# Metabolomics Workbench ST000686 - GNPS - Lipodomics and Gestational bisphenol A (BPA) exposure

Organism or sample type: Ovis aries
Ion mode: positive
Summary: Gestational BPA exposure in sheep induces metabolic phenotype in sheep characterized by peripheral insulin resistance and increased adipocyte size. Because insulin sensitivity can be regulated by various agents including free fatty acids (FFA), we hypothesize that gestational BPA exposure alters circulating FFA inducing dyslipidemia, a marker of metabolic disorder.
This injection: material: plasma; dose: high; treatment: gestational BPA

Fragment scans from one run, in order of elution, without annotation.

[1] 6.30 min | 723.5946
strong (>30%): 723.5983
medium (5-30%): 664.5251 540.5322
weak (<5%): 516.5136 184.0735 171.0800 667.3577 629.3745 573.3072 534.5215 510.5211 664.4672 186.0779 185.0769 517.2477 265.1203 721.2567 582.4905

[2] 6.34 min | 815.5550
strong (>30%): 815.5577
medium (5-30%): 184.0730
weak (<5%): 458.2345 666.4494 517.3049 812.9424 696.4673 630.5466 623.4947 756.5009 806.5703 756.4783 755.5261 747.4826 124.9974 219.1755 806.5588 696.4507

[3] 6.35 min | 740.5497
strong (>30%): 681.5017 184.0734 557.5101
medium (5-30%): 599.5021 680.4996 556.5059
weak (<5%): 723.4150 738.1842

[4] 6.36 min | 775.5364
strong (>30%): 775.5398 184.0736 579.5352
medium (5-30%): 717.5902 195.0015 581.5420 716.4799
weak (<5%): 757.5538 757.6124 196.0061 589.5691 773.1304 758.5624 721.4886 621.5450 602.5239 580.5338 198.0886 502.3279 253.2455 327.2896 86.1006 592.4731 589.5499 146.9823

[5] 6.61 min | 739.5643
strong (>30%): 739.5716
medium (5-30%): 680.4985 556.5051 184.0731
weak (<5%): 680.5436 146.9805 678.3087

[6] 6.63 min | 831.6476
strong (>30%): 772.4961 648.5045
medium (5-30%): 831.6519 647.5022 771.4911 626.5212
weak (<5%): 146.9812 828.8937

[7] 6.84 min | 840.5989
strong (>30%): 840.5955
medium (5-30%): 781.5170 782.5690 657.5338
weak (<5%): 723.4908 651.5320 838.5383 184.0717 214.0820 146.9807 544.3392 478.3254 781.4702 185.0769 506.3576 186.0770

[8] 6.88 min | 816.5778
strong (>30%): 816.5814
medium (5-30%): 757.5136 184.0731
weak (<5%): 633.5220 506.3587 504.3431 478.3284 550.3283 464.3332 463.3290 798.6487 651.5334 577.5204 688.4462 611.5386 813.9494 798.5286 810.5995 688.9472 528.3101 674.4339 674.9314 652.5242

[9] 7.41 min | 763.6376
strong (>30%): 184.0734 185.0762
medium (5-30%): 761.1408
weak (<5%): 125.0001 86.0972 511.3598

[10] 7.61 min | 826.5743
strong (>30%): 184.0733 767.4990
medium (5-30%): 162.9556 823.9480
weak (<5%): 643.5067

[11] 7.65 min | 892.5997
strong (>30%): 892.6012 810.5974
medium (5-30%): 751.5236 627.5315
weak (<5%): 495.2650 832.5822 836.6169 832.4122 551.3277 834.6589 834.5899 811.5933 184.0737 807.6313 104.1077 862.6095 439.2040

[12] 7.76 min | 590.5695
strong (>30%): 590.5720 195.1228
medium (5-30%): 133.0862
weak (<5%): 310.3195 588.6345 573.4047 282.2793 377.3226 89.0594 291.2349 107.0694 177.1105 89.0642 328.3254
